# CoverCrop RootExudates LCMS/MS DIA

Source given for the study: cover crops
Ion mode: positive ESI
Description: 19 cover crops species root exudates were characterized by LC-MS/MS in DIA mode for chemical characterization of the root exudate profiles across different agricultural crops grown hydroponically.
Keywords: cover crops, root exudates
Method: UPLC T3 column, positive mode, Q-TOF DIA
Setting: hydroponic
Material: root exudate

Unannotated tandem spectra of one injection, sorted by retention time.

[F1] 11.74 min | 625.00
98.9619: 13
100.0761: 21
124.0872: 14
201.0463: 33
279.0935: 33
301.0742: 8
399.3063: 9
413.3234: 11
427.2104: 14
443.3328: 15
457.3501: 16
487.3601: 10
501.3766: 8
515.3927: 12
524.3416: 9
546.3542: 10
554.3699: 100
554.8718: 58
555.3730: 19
559.4183: 32
561.3606: 9
576.3827: 82
576.8848: 44
577.3864: 17
589.3021: 8
598.3973: 18
598.8994: 10
603.4446: 10

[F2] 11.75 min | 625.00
98.9617: 12
100.0760: 18
124.0866: 12
201.0462: 28
279.0935: 25
284.2958: 12
301.0760: 7
399.3108: 9
413.3247: 9
427.2081: 11
443.3340: 13
457.3493: 14
487.3610: 12
501.3745: 7
515.3911: 11
546.3544: 6
554.3696: 100
554.8713: 58
555.3729: 17
559.4191: 23
561.3638: 7
576.3831: 65
576.8849: 41
577.3873: 16
589.3000: 8
598.3965: 11
598.8985: 7
603.4424: 8

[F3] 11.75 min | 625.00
98.9616: 10
100.0755: 16
124.0880: 11
201.0467: 22
279.0940: 27
284.2952: 20
301.0760: 7
399.3069: 6
413.3219: 7
427.2096: 8
443.3346: 12
457.3497: 11
487.3594: 11
501.3767: 6
515.3923: 13
524.3398: 6
546.3525: 6
554.3696: 100
554.8718: 60
555.3727: 17
559.4172: 21
561.3621: 7
576.3829: 60
576.8850: 36
577.3872: 13
590.3812: 6
598.3932: 7
603.4447: 7

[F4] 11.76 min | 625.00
98.9617: 10
100.0762: 13
117.0913: 5
124.0872: 9
201.0462: 20
279.0934: 22
284.2951: 37
285.2984: 7
399.3073: 6
413.3226: 6
427.2117: 9
443.3336: 9
457.3498: 10
487.3608: 9
501.3763: 5
515.3914: 12
524.3425: 7
554.3702: 100
554.8718: 59
555.3735: 19
559.4180: 18
561.3633: 6
576.3831: 50
576.8838: 28
577.3867: 12
589.2992: 6
598.3981: 7
603.4424: 7

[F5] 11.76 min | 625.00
98.9612: 7
100.0757: 12
117.0909: 5
124.0868: 9
201.0458: 20
279.0937: 24
284.2947: 62
285.2982: 11
301.0757: 6
399.3090: 6
406.3307: 6
413.3236: 7
427.2108: 10
443.3326: 9
457.3492: 9
487.3620: 8
515.3922: 13
524.3411: 5
554.3694: 100
554.8712: 57
555.3727: 19
559.4167: 14
561.3601: 6
576.3823: 43
576.8848: 26
577.3859: 11
589.3007: 6
603.4446: 6

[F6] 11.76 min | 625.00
98.9617: 8
100.0762: 10
117.0924: 5
124.0873: 7
201.0469: 18
250.1780: 5
279.0936: 19
284.2947: 84
285.2985: 15
301.0760: 6
406.3286: 5
413.3228: 6
427.2088: 6
443.3348: 9
457.3496: 8
487.3587: 8
515.3918: 12
524.3452: 6
554.3700: 100
554.8718: 60
555.3735: 20
559.4179: 12
561.3613: 6
576.3834: 37
576.8848: 22
577.3848: 8
589.2972: 5
603.4435: 5

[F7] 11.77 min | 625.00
98.9617: 7
100.0759: 9
124.0866: 6
201.0464: 16
250.1793: 4
279.0940: 16
284.2950: 100
285.2990: 19
301.0753: 5
399.3079: 5
406.3298: 5
413.3228: 5
427.2115: 6
443.3346: 7
457.3491: 6
487.3616: 6
515.3917: 12
524.3452: 5
554.3702: 97
554.8718: 56
555.3735: 18
555.8746: 4
559.4165: 10
561.3633: 4
576.3845: 30
576.8849: 17
577.3846: 8
589.3007: 5

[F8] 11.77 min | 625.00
98.9618: 5
100.0758: 8
117.0913: 5
124.0874: 5
201.0460: 12
279.0932: 14
284.2946: 100
285.2982: 19
399.3087: 4
406.3300: 4
413.3227: 4
427.2124: 4
443.3333: 5
457.3506: 5
487.3599: 6
501.3785: 3
515.3917: 11
524.3419: 4
554.3700: 92
554.8715: 56
555.3729: 18
555.8755: 4
559.4182: 9
561.3627: 4
576.3829: 23
576.8842: 13
577.3843: 6
589.2992: 5

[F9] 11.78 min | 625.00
98.9610: 5
100.0758: 8
117.0913: 4
124.0865: 5
175.1342: 3
201.0464: 12
279.0938: 11
284.2948: 100
285.2982: 18
399.3071: 4
406.3291: 3
413.3211: 3
427.2109: 4
443.3336: 6
457.3494: 5
487.3589: 6
515.3910: 11
524.3419: 4
554.3696: 99
554.8718: 57
555.3727: 19
555.8742: 4
559.4177: 8
576.3835: 21
576.8845: 12
577.3853: 5
589.3000: 4
590.3816: 4

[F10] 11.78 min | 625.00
98.9612: 4
100.0756: 7
117.0923: 3
124.0869: 5
201.0460: 11
279.0938: 11
284.2945: 82
285.2980: 14
301.0752: 3
399.3071: 3
406.3294: 4
413.3261: 3
427.2106: 4
443.3339: 5
457.3495: 5
487.3597: 5
502.3301: 3
515.3912: 12
524.3416: 4
554.3694: 100
554.8713: 62
555.3719: 20
555.8734: 4
559.4176: 7
576.3824: 18
576.8842: 11
577.3834: 4
589.2985: 4

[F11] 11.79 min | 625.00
98.9613: 4
100.0757: 6
117.0911: 3
124.0864: 4
175.1347: 3
201.0466: 11
279.0937: 10
284.2947: 60
285.2987: 12
406.3310: 4
413.3227: 3
443.3348: 5
457.3482: 4
487.3605: 5
502.3285: 3
515.3911: 12
516.3939: 3
524.3405: 3
554.3700: 100
554.8718: 60
555.3731: 21
555.8756: 5
559.4178: 6
576.3836: 17
576.8857: 10
577.3882: 4
589.3019: 5
590.3804: 3

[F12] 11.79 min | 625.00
98.9621: 3
100.0756: 6
117.0913: 4
124.0869: 4
201.0465: 10
279.0937: 10
284.2949: 37
285.2982: 6
301.0763: 2
360.3237: 3
399.3080: 3
406.3293: 4
413.3230: 3
427.2111: 3
443.3351: 5
457.3488: 4
487.3598: 5
515.3904: 11
554.3697: 100
554.8714: 57
555.3732: 20
555.8730: 4
559.4183: 5
576.3831: 13
576.8853: 7
577.3849: 3
589.2980: 5
590.3800: 3

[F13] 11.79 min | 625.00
98.9614: 3
100.0754: 6
117.0910: 3
124.0870: 3
175.1327: 3
201.0458: 10
279.0933: 9
284.2952: 21
285.2984: 3
301.0754: 3
399.3071: 3
406.3309: 4
413.3229: 3
443.3354: 4
457.3495: 4
487.3618: 4
502.3295: 3
515.3911: 12
554.3701: 100
554.8716: 59
555.3729: 19
555.8748: 5
559.4191: 4
576.3838: 12
576.8836: 6
577.3841: 2
589.2986: 4
590.3831: 3

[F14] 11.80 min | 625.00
98.9618: 4
100.0753: 5
117.0908: 3
124.0877: 4
175.1336: 3
201.0462: 10
279.0941: 11
283.2658: 2
284.2947: 10
301.0760: 3
399.3075: 2
406.3290: 3
413.3243: 3
443.3346: 4
457.3499: 4
487.3608: 4
502.3283: 2
515.3917: 11
554.3699: 100
554.8717: 59
555.3730: 20
555.8738: 4
559.4178: 4
576.3830: 8
576.8831: 5
577.3867: 2
589.2991: 4
590.3831: 3

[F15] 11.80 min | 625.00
98.9618: 4
100.0760: 5
117.0907: 3
124.0868: 4
201.0462: 9
228.2318: 3
279.0936: 9
283.2637: 3
284.2947: 5
301.0766: 2
413.3240: 3
443.3329: 4
457.3509: 4
487.3604: 4
502.3274: 3
515.3911: 10
516.3962: 2
539.3484: 2
554.3702: 100
554.8720: 61
555.3719: 18
555.8738: 5
559.4171: 3
573.4730: 4
576.3826: 7
576.8841: 5
589.2996: 4
590.3802: 3

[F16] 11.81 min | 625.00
98.9618: 4
100.0757: 5
117.0912: 3
124.0872: 3
175.1336: 2
201.0466: 8
228.2325: 5
279.0940: 9
283.2635: 3
284.2956: 2
301.0752: 3
310.3109: 2
399.3091: 2
413.3219: 3
443.3344: 3
457.3498: 4
487.3615: 4
515.3914: 9
554.3701: 100
554.8718: 59
555.3732: 18
555.8766: 5
559.4182: 3
573.4714: 7
576.3843: 6
576.8856: 3
589.2985: 4
590.3796: 3

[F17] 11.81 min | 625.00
98.9618: 3
100.0762: 5
117.0914: 3
124.0870: 3
175.1335: 3
201.0462: 8
228.2321: 8
279.0929: 8
283.2639: 3
301.0761: 2
310.3100: 4
413.3234: 2
443.3350: 4
457.3477: 3
487.3602: 4
502.3288: 2
515.3926: 9
554.3702: 100
554.8719: 57
555.3723: 19
555.8741: 4
559.4178: 3
573.4708: 9
574.4746: 3
576.3851: 5
576.8865: 3
589.3003: 4
590.3827: 3

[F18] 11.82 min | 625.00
98.9618: 3
100.0760: 5
117.0911: 3
124.0873: 4
175.1317: 2
201.0467: 8
228.2320: 11
279.0936: 7
283.2625: 3
310.3110: 6
399.3085: 2
413.3224: 2
443.3357: 3
457.3494: 3
487.3590: 4
515.3916: 8
539.3494: 2
554.3703: 100
554.8716: 58
555.3730: 21
555.8742: 5
573.4711: 10
574.4745: 3
576.3837: 4
576.8822: 2
587.4125: 2
589.2984: 3
590.3821: 2

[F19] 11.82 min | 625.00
98.9619: 3
100.0755: 4
117.0908: 3
124.0870: 3
201.0465: 7
228.2326: 13
279.0934: 7
283.2625: 3
310.3099: 7
443.3341: 4
455.3322: 2
457.3500: 3
471.3651: 3
487.3622: 3
499.3611: 2
502.3301: 2
515.3918: 9
554.3701: 100
554.8717: 56
555.3722: 20
555.8735: 5
559.4181: 2
573.4712: 9
574.4766: 3
576.3839: 4
587.4142: 3
589.3015: 4
590.3815: 3

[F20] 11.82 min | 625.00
98.9621: 3
100.0757: 5
117.0917: 3
124.0871: 3
201.0469: 7
228.2322: 12
279.0936: 8
283.2635: 4
310.3105: 7
411.3099: 3
413.3228: 2
443.3331: 3
455.3340: 3
457.3478: 3
471.3640: 3
487.3605: 4
499.3606: 3
515.3925: 8
539.3464: 2
543.3869: 3
554.3698: 100
554.8718: 59
555.3727: 21
555.8731: 4
573.4714: 8
576.3834: 3
587.4136: 4
589.2994: 3

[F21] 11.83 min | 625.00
98.9615: 3
100.0761: 5
117.0915: 3
124.0873: 3
201.0467: 8
228.2321: 10
279.0940: 8
283.2624: 4
310.3102: 5
411.3098: 3
413.3242: 3
443.3341: 4
455.3343: 4
457.3497: 3
471.3665: 4
487.3600: 4
499.3600: 4
515.3922: 8
539.3472: 2
543.3875: 4
554.3702: 100
554.8718: 60
555.3724: 20
555.8738: 5
573.4708: 5
576.3823: 3
587.4138: 4
589.3000: 4

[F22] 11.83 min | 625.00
98.9618: 3
100.0758: 5
117.0909: 3
124.0874: 3
175.1339: 2
201.0468: 7
228.2327: 7
279.0941: 7
283.2643: 3
310.3104: 4
411.3088: 2
413.3242: 3
443.3337: 4
455.3336: 4
457.3493: 3
471.3664: 5
487.3619: 4
499.3599: 5
515.3912: 7
543.3866: 4
554.3700: 100
554.8717: 60
555.3726: 19
555.8730: 5
573.4703: 3
576.3845: 3
587.4110: 4
589.2988: 3

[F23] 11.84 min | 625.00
98.9619: 3
100.0760: 5
117.0912: 3
124.0874: 3
201.0468: 8
228.2332: 5
279.0930: 8
283.2630: 3
301.0760: 3
310.3117: 2
413.3241: 2
443.3331: 4
455.3342: 5
457.3492: 3
471.3662: 6
487.3603: 4
499.3604: 5
515.3907: 7
517.3361: 2
539.3456: 2
543.3854: 5
554.3701: 100
554.8715: 58
555.3723: 21
555.8737: 5
576.3870: 2
587.4138: 3
589.2993: 3

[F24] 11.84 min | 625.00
98.9622: 3
100.0762: 6
117.0912: 3
124.0880: 3
175.1336: 2
201.0467: 8
228.2338: 3
279.0935: 9
283.2643: 2
399.3077: 2
413.3233: 2
443.3340: 4
455.3346: 4
457.3492: 3
471.3658: 7
487.3589: 3
499.3593: 5
515.3914: 7
517.3347: 2
539.3472: 2
543.3879: 4
554.3701: 100
554.8719: 57
555.3721: 19
555.8732: 6
587.4135: 2
589.2987: 3
590.3827: 2

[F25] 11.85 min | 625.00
98.9617: 3
100.0760: 5
117.0920: 3
124.0870: 3
175.1333: 2
201.0467: 8
279.0944: 9
301.0748: 2
399.3075: 2
413.3235: 2
443.3329: 3
455.3340: 3
457.3494: 3
471.3657: 7
487.3601: 4
499.3607: 4
515.3918: 7
517.3348: 3
539.3475: 2
543.3867: 3
554.3705: 100
554.8720: 57
555.3734: 19
555.8745: 5
559.1331: 3
559.4178: 2
589.2995: 4
590.3802: 2

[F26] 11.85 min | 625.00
98.9624: 3
100.0762: 5
117.0911: 3
124.0874: 4
175.1341: 2
201.0462: 7
279.0938: 8
399.3063: 2
413.3242: 3
443.3346: 4
457.3482: 4
471.3663: 9
487.3614: 3
499.3650: 3
515.3912: 6
517.3339: 4
517.8358: 2
539.3477: 2
543.3861: 2
554.3699: 100
554.8719: 59
555.3724: 19
555.8756: 6
559.1310: 7
559.4189: 2
560.1335: 2
589.2989: 3
590.3821: 3

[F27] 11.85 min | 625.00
98.9616: 3
100.0757: 5
117.0906: 3
124.0867: 3
201.0465: 10
279.0930: 10
301.0744: 2
399.3085: 3
413.3240: 3
443.3330: 4
457.3477: 3
471.3643: 10
487.3573: 3
499.3573: 2
515.3926: 6
517.3341: 5
517.8344: 3
531.3858: 2
554.3698: 100
554.8713: 60
555.3731: 20
555.8741: 5
559.1305: 15
559.4187: 3
560.1318: 7
561.1296: 4
589.3005: 4
590.3811: 2

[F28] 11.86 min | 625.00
98.9624: 4
100.0762: 6
117.0909: 3
124.0875: 4
175.1335: 3
201.0466: 10
279.0937: 9
301.0754: 2
399.3095: 3
413.3248: 3
443.3350: 4
457.3474: 4
471.3655: 11
472.3682: 2
487.3607: 4
515.3933: 6
517.3361: 6
517.8344: 3
553.3622: 3
554.3701: 100
554.8721: 61
555.3724: 19
555.8745: 4
559.1310: 27
560.1323: 13
561.1298: 8
562.1305: 3
589.2995: 4

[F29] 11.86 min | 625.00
98.9614: 4
100.0757: 5
117.0910: 3
124.0871: 4
201.0464: 9
266.9994: 3
279.0938: 9
281.0519: 4
355.0714: 4
399.3085: 3
413.3261: 4
443.3345: 4
457.3494: 4
471.3652: 12
487.3599: 4
515.3915: 7
517.3345: 7
517.8361: 3
553.3617: 4
554.3701: 100
554.8719: 59
555.3730: 19
555.8755: 5
559.1310: 49
560.1320: 23
561.1294: 16
562.1295: 4
589.3001: 4

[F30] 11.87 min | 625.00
98.9615: 4
100.0757: 6
124.0868: 4
201.0466: 10
266.9998: 6
279.0928: 9
281.0518: 6
355.0700: 7
413.3233: 3
443.3339: 5
457.3496: 4
471.3649: 13
480.3177: 3
487.3605: 4
515.3921: 6
517.3355: 9
517.8353: 4
553.3621: 5
554.3701: 100
554.8719: 58
555.3727: 19
555.8735: 5
559.1310: 85
559.4183: 3
560.1318: 40
561.1295: 28
562.1296: 9
589.2993: 4

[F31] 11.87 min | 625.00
98.9617: 3
100.0762: 5
124.0864: 3
201.0462: 8
207.0321: 4
266.9993: 8
279.0939: 9
281.0511: 8
355.0692: 8
399.3103: 3
443.3338: 4
457.3488: 3
471.3645: 13
487.3602: 4
515.3921: 6
517.3358: 9
517.8352: 4
553.3629: 4
554.3698: 80
554.8719: 48
555.3729: 15
555.8741: 4
559.1306: 100
560.1314: 50
561.1289: 35
562.1295: 11
563.1282: 3
589.2990: 3

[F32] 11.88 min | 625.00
98.9612: 2
100.0759: 4
124.0871: 3
201.0463: 5
207.0332: 4
223.0652: 2
266.9995: 8
279.0932: 7
281.0510: 8
355.0696: 8
371.1009: 3
443.3341: 3
471.3650: 9
487.3602: 3
515.3922: 4
517.3350: 7
517.8347: 3
553.3616: 4
553.8630: 2
554.3696: 57
554.8716: 35
555.3729: 11
555.8748: 3
559.1307: 100
560.1311: 49
561.1292: 35
562.1290: 12
563.1284: 4

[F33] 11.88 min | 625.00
100.0756: 4
124.0871: 2
201.0468: 7
207.0328: 5
223.0650: 3
266.9997: 8
279.0931: 6
281.0513: 8
355.0699: 9
356.0704: 2
371.1018: 3
443.3338: 2
457.3505: 2
471.3655: 8
487.3614: 2
515.3921: 3
517.3325: 5
517.8375: 4
553.3614: 3
554.3704: 46
554.8722: 27
555.3730: 9
555.8743: 2
559.1310: 100
560.1317: 48
561.1297: 35
562.1298: 12
563.1298: 4

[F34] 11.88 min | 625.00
100.0757: 3
124.0874: 2
201.0464: 6
207.0319: 4
223.0651: 2
266.9992: 8
279.0933: 5
281.0509: 8
283.2623: 3
355.0696: 8
356.0710: 2
371.1017: 3
443.3335: 2
471.3643: 7
487.3600: 2
515.3900: 3
517.3335: 6
517.8359: 3
553.3597: 3
554.3699: 41
554.8715: 25
555.3731: 8
559.1305: 100
560.1311: 49
561.1291: 34
562.1290: 12
563.1280: 4

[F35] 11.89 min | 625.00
100.0754: 3
124.0868: 2
201.0464: 5
207.0323: 4
223.0636: 2
266.9994: 8
279.0932: 5
281.0509: 8
283.2636: 4
355.0691: 8
356.0701: 2
371.1018: 2
443.3337: 2
471.3654: 7
515.3897: 2
517.3341: 6
517.8359: 3
553.3623: 4
554.3694: 37
554.8712: 22
555.3729: 7
559.1306: 100
560.1313: 49
561.1291: 35
562.1292: 12
563.1276: 4

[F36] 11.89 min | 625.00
100.0761: 3
124.0870: 2
201.0470: 5
207.0329: 5
223.0638: 2
266.9995: 8
279.0932: 6
281.0516: 8
283.2632: 4
355.0695: 9
356.0701: 2
371.1002: 3
443.3355: 2
457.3497: 2
471.3646: 6
494.5667: 3
515.3912: 2
517.3337: 7
517.8354: 4
553.3613: 3
554.3699: 36
554.8723: 21
555.3729: 7
559.1305: 100
560.1312: 48
561.1294: 35
562.1293: 12
563.1284: 4

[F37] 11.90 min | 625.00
100.0760: 4
124.0867: 2
201.0469: 6
207.0325: 4
266.9991: 8
279.0929: 6
281.0505: 7
283.2629: 4
355.0703: 8
356.0721: 3
371.1010: 2
443.3350: 3
457.3490: 2
471.3645: 7
494.5655: 5
517.3343: 8
517.8356: 4
523.3605: 3
553.3620: 4
553.8641: 3
554.3701: 35
554.8712: 22
555.3728: 7
559.1306: 100
560.1312: 48
561.1291: 35
562.1290: 12
563.1280: 4

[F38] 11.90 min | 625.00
98.9615: 2
100.0760: 4
124.0869: 3
201.0465: 7
207.0329: 4
266.9994: 8
279.0939: 8
281.0513: 7
283.2635: 4
355.0698: 9
371.1003: 2
443.3330: 3
457.3513: 2
471.3651: 6
494.5670: 7
517.3339: 9
517.8345: 4
523.3609: 4
553.3621: 5
553.8654: 3
554.3696: 39
554.8722: 24
555.3731: 8
559.1310: 100
560.1317: 47
561.1295: 34
562.1297: 11
563.1292: 4

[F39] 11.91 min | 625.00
100.0756: 5
124.0871: 4
201.0460: 8
207.0319: 4
266.9988: 8
279.0932: 9
281.0512: 8
283.2639: 4
355.0693: 8
443.3352: 4
457.3495: 3
458.3020: 3
471.3654: 7
487.3599: 3
494.5654: 9
517.3356: 12
517.8341: 6
523.3602: 7
553.3618: 6
553.8647: 4
554.3693: 44
554.8714: 26
555.3738: 8
559.1307: 100
560.1310: 48
561.1290: 34
562.1286: 11
563.1274: 3

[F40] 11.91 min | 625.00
100.0756: 8
124.0871: 5
201.0466: 13
207.0334: 4
266.9991: 7
279.0939: 12
281.0518: 8
283.2634: 4
355.0705: 9
427.3395: 4
443.3327: 6
457.3507: 4
458.3014: 4
471.3659: 10
487.3600: 4
494.5650: 12
517.3339: 16
517.8361: 8
523.3596: 9
553.3625: 9
553.8624: 5
554.3702: 56
554.8710: 30
555.3738: 11
559.1307: 100
560.1314: 48
561.1298: 37
562.1298: 11

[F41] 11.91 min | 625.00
98.9617: 6
100.0757: 9
124.0863: 7
201.0462: 17
266.9994: 6
279.0937: 16
281.0511: 7
355.0701: 8
413.3232: 4
427.3399: 5
443.3317: 7
457.3503: 6
458.3038: 7
471.3659: 15
487.3607: 6
494.5651: 14
517.3338: 22
517.8356: 11
523.3604: 12
553.3618: 12
553.8630: 7
554.3698: 71
554.8713: 43
555.3723: 13
559.1304: 100
560.1306: 47
561.1291: 34
562.1298: 10

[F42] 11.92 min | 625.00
98.9613: 8
100.0762: 15
117.0909: 6
124.0874: 9
201.0461: 24
279.0932: 24
281.0522: 7
355.0703: 7
399.3085: 7
427.3387: 7
443.3343: 11
457.3504: 8
458.3012: 10
471.3650: 21
487.3589: 9
494.5651: 17
517.3342: 33
517.8361: 16
523.3608: 12
553.3637: 21
553.8632: 11
554.3695: 100
554.8718: 58
555.3729: 19
559.1306: 90
560.1305: 43
561.1287: 27
562.1327: 8

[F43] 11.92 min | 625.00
98.9616: 10
100.0753: 19
124.0876: 14
133.0863: 6
201.0463: 30
279.0932: 33
301.0756: 10
399.3070: 7
413.3231: 8
427.3401: 11
443.3351: 13
457.3485: 8
458.3022: 13
471.3657: 22
487.3593: 10
494.5656: 14
515.3923: 6
517.3354: 39
517.8361: 16
523.3600: 8
553.3629: 23
553.8644: 14
554.3701: 100
554.8716: 57
555.3722: 19
559.1314: 53
560.1326: 23
561.1300: 15

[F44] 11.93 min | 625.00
95.0862: 9
97.1013: 8
98.9612: 11
100.0755: 23
117.0919: 8
124.0864: 13
133.0858: 9
201.0459: 37
279.0929: 35
301.0762: 9
310.3103: 15
413.3244: 11
427.3394: 14
443.3338: 15
457.3485: 12
458.3011: 15
471.3653: 21
487.3603: 11
494.5653: 13
517.3343: 39
517.8338: 20
553.3618: 29
553.8627: 16
554.3688: 100
554.8712: 55
555.3726: 19
559.1302: 29
560.1296: 11

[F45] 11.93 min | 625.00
95.0863: 16
97.1007: 14
98.9627: 14
100.0759: 29
121.1013: 12
124.0871: 18
135.1172: 14
201.0462: 34
275.2731: 15
279.0934: 35
293.2847: 13
310.3109: 27
399.3080: 11
413.3243: 11
427.3388: 20
443.3341: 15
457.3488: 11
458.3016: 20
471.3644: 22
487.3595: 11
517.3328: 37
517.8327: 17
553.3617: 29
553.8648: 17
554.3693: 100
554.8716: 51
555.3734: 18
559.1310: 14

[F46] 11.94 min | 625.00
81.0702: 15
83.0850: 17
95.0857: 22
97.1010: 20
98.9620: 14
100.0756: 34
109.1012: 15
121.1009: 19
124.0877: 19
135.1169: 24
149.1328: 15
201.0465: 44
275.2736: 22
279.0934: 49
293.2832: 16
310.3099: 37
427.3392: 24
443.3331: 17
458.3029: 23
471.3656: 24
517.3339: 34
517.8340: 17
553.3601: 32
553.8630: 15
554.3693: 100
554.8723: 56
555.3719: 19
603.4417: 16

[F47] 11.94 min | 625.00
81.0703: 18
83.0856: 25
95.0857: 30
97.1009: 30
100.0759: 39
109.1013: 23
121.1011: 24
124.0867: 18
135.1164: 31
149.1320: 21
201.0466: 47
275.2734: 31
279.0938: 49
293.2849: 30
310.3097: 56
427.3388: 36
443.3337: 21
457.3493: 16
458.3011: 25
471.3643: 27
517.3350: 38
517.8354: 21
553.3615: 40
553.8648: 19
554.3688: 100
554.8715: 50
555.3730: 19
603.4432: 31

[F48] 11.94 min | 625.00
81.0700: 27
83.0857: 35
93.0708: 25
95.0856: 42
97.1012: 41
100.0758: 47
107.0851: 24
109.1015: 29
121.1014: 40
124.0878: 24
135.1169: 46
149.1329: 29
201.0461: 55
275.2734: 48
279.0930: 56
293.2836: 37
310.3105: 81
427.3378: 46
443.3348: 24
458.3020: 33
471.3664: 34
517.3334: 39
553.3625: 42
553.8632: 22
554.3692: 100
554.8716: 49
559.4172: 27
603.4431: 61

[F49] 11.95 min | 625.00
81.0700: 30
83.0861: 45
95.0856: 44
97.1011: 43
100.0754: 53
107.0858: 30
109.1016: 34
121.1012: 43
124.0864: 28
135.1170: 51
149.1322: 34
201.0462: 69
275.2734: 46
279.0936: 71
293.2845: 49
310.3102: 94
427.3392: 67
443.3336: 31
458.3004: 39
471.3645: 46
515.3905: 27
517.3352: 39
553.3614: 47
553.8636: 30
554.3691: 100
554.8717: 51
559.4183: 50
603.4432: 98

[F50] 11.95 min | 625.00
83.0861: 29
95.0854: 30
97.1016: 37
100.0756: 44
107.0855: 23
109.1012: 25
121.1012: 34
124.0870: 23
135.1169: 36
149.1326: 25
201.0466: 54
275.2731: 38
279.0934: 57
293.2848: 33
310.3105: 69
383.3123: 29
427.3389: 76
443.3333: 26
458.3025: 31
471.3644: 52
515.3906: 40
517.3353: 30
553.3613: 38
554.3688: 71
554.8710: 39
559.4180: 63
603.4436: 100
604.4463: 27

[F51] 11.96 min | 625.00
83.0860: 17
95.0859: 23
97.1015: 22
100.0760: 37
121.1010: 21
124.0871: 20
135.1171: 22
201.0458: 47
275.2741: 25
279.0931: 47
293.2849: 19
310.3102: 42
383.3122: 37
427.3384: 75
428.3421: 17
443.3331: 22
458.3015: 27
471.3645: 60
515.3896: 49
517.3336: 22
553.3611: 29
553.8628: 18
554.3696: 56
554.8708: 25
559.4173: 74
560.4197: 20
603.4426: 100
604.4469: 27
